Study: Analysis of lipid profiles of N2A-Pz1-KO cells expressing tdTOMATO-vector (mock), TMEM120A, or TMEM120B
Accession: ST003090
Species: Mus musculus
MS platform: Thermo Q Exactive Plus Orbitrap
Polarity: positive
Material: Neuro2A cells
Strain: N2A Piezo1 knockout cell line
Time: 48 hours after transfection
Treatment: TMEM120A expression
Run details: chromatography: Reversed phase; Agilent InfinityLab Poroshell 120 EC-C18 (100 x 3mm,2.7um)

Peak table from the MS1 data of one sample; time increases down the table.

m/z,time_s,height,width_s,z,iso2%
679.4728,637,9.3e4,18,-,-
510.4353,638,8.3e5,11,1,4
660.4836,638,1.3e5,11,-,-
724.4456,638,1.2e5,12,-,-
511.3480,638,9.0e4,12,-,-
654.3677,638,1.6e5,10,1,-
313.2191,638,9.4e4,10,-,-
659.4806,639,3.9e5,11,2,-
552.3029,639,3.4e5,17,1,-
738.4610,639,1.3e5,11,1,-
531.3245,639,4.9e5,16,-,-
558.3546,639,2.7e5,13,1,-
678.4694,639,2.3e5,18,-,-
666.4697,639,1.0e5,11,-,-
700.5558,640,2.0e5,12,1,11
314.3047,641,2.1e5,16,1,-
321.2784,641,9.5e4,11,-,-
590.4407,642,1.1e5,11,1,-
411.2523,642,9.2e4,10,1,-
538.3860,643,3.0e5,11,-,-
325.2706,643,1.5e5,10,1,-
637.4675,643,3.4e5,12,2,-
453.3179,643,2.2e5,13,-,-
303.2889,644,2.4e5,11,1,-
401.3408,644,1.9e5,14,1,-
320.3154,644,1.7e5,12,1,-
607.4132,644,9.7e4,7,-,-
615.4543,644,3.6e5,11,2,-
403.2812,644,3.5e5,20,-,-
381.2994,644,1.8e5,20,-,-
598.3835,644,1.3e5,9,-,-
399.3295,644,9.4e4,10,-,-
466.4096,645,6.9e5,11,1,-
576.4015,645,5.1e5,12,1,-
358.3096,645,1.5e5,12,-,-
456.4041,645,9.0e4,9,-,-
386.3252,645,6.0e5,11,1,-
606.4097,645,2.9e5,11,-,-
381.3697,646,5.9e5,11,-,-
364.3430,646,4.4e5,11,-,-
398.3259,646,4.0e5,21,-,-
656.5297,646,2.3e5,12,-,-
710.4961,646,1.3e5,18,-,-
402.3572,646,4.0e5,12,-,-
347.2187,646,1.6e5,12,1,-
400.3224,646,1.5e5,11,1,-
405.2778,646,1.4e5,14,-,-
477.3930,646,1.0e5,9,1,-
568.4928,647,5.2e5,12,-,-
331.2237,647,4.5e5,12,-,-
662.4017,647,1.2e5,8,-,-
449.3614,647,3.0e5,11,1,-
395.2552,647,1.4e5,12,1,-
382.3730,647,1.3e5,11,-,-
346.3319,647,1.2e5,23,1,-
526.4459,648,1.6e5,10,1,-
403.3606,648,1.0e5,11,-,-
308.2339,648,2.5e5,12,-,-
307.2263,648,2.2e5,13,1,-
417.3356,648,2.1e5,12,-,-
478.4459,649,7.5e5,11,1,-
466.3286,649,5.5e5,10,1,-
593.4413,649,3.5e5,10,1,-
582.5084,649,3.3e5,12,-,-
434.3639,649,2.7e5,11,1,-
429.2970,649,2.6e5,12,-,-
462.3953,649,1.4e5,11,1,-
457.3297,650,2.5e5,12,-,-
569.4961,650,2.0e5,11,-,-
438.3230,650,1.6e5,12,-,-
464.4303,650,1.5e5,11,-,-
323.2550,650,9.3e4,15,-,-
452.3740,650,9.0e4,11,-,-
439.3195,650,6.5e5,12,1,-
504.4423,650,2.3e5,10,1,-
368.4245,651,8.3e5,12,1,-
490.3262,651,4.4e5,13,1,-
492.4616,651,3.6e5,12,1,-
612.5036,651,2.6e5,10,-,-
360.2738,651,1.5e5,24,-,-
503.3702,651,1.1e5,9,-,-
1124.8231,651,9.6e4,9,1,-
422.3832,651,6.4e5,12,-,-
571.4283,651,3.5e5,10,2,-
704.4838,651,1.5e5,15,-,-
583.5118,651,1.4e5,12,-,-
450.4146,651,1.2e5,12,1,-
399.3260,651,1.1e5,12,1,-
682.5007,652,6.3e5,12,1,9
556.3366,652,2.8e5,13,1,-
564.4015,652,1.1e5,11,-,-
512.3081,652,9.6e4,14,-,-
572.4313,652,1.1e5,7,-,-
402.2269,653,9.1e4,104,-,-
536.4068,653,1.8e5,14,1,-
423.3866,653,1.5e5,13,-,-
448.3625,654,2.5e5,13,-,-
441.3333,654,1.5e5,13,-,-
549.4154,655,3.5e5,8,2,-
424.3415,655,1.2e5,12,-,-
